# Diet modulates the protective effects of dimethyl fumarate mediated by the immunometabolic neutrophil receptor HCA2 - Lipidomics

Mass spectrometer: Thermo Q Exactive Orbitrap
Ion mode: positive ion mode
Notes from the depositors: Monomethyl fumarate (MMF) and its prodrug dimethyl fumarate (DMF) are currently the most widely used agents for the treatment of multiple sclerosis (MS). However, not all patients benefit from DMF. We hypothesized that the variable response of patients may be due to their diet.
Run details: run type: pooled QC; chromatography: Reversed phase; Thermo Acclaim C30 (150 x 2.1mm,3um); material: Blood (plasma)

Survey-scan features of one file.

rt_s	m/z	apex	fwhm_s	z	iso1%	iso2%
1240	1729.519	2.9e6	8	-	-	-
1240	1768.536	2.5e6	14	1	62	-
1240	813.773	2.3e6	17	-	-	-
1240	1704.507	2.0e6	11	-	-	-
1240	869.699	1.9e6	17	-	-	-
1240	1051.912	1.5e6	25	1	91	-
1240	712.601	1.1e6	8	-	-	-
1240	1677.485	9.9e5	11	-	-	-
1242	1755.532	3.6e6	14	1	106	-
1242	1633.425	3.4e6	8	-	-	-
1242	1627.471	3.1e6	8	1	148	-
1242	651.533	2.7e6	19	1	31	-
1242	1613.456	2.6e6	11	-	-	-
1242	1834.584	2.5e6	14	-	-	-
1242	1077.927	2.3e6	22	1	65	-
1242	832.743	1.9e6	14	-	-	-
1245	1813.519	3.6e6	19	1	97	-
1245	917.807	3.3e6	16	-	-	-
1245	1807.566	3.2e6	19	1	139	-
1245	973.740	2.6e6	22	1	80	-
1245	521.456	2.1e6	11	-	-	-
1245	495.440	2.0e6	14	-	-	-
1245	843.815	1.0e6	11	-	-	-
1248	947.725	4.7e6	11	-	-	-
1248	1002.847	4.7e6	22	1	63	-
1248	895.715	4.4e6	17	1	61	-
1248	938.816	3.8e6	24	1	65	-
1248	921.729	3.3e6	16	1	56	-
1248	942.824	2.3e6	14	-	-	-
1248	943.827	2.2e6	11	-	-	-
1248	1083.706	1.6e6	14	-	-	-
1248	1109.718	1.2e6	24	-	-	-
1251	1028.863	1.2e6	11	-	-	-
1251	2092.551	1.0e6	11	-	-	-
1254	563.503	3.8e6	11	-	-	-
1254	1745.546	1.6e6	19	1	111	-
1254	1840.544	1.5e6	24	-	-	-
1254	1842.560	1.1e6	11	-	-	-
1256	983.802	4.9e6	11	-	-	-
1256	589.518	3.2e6	13	-	-	-
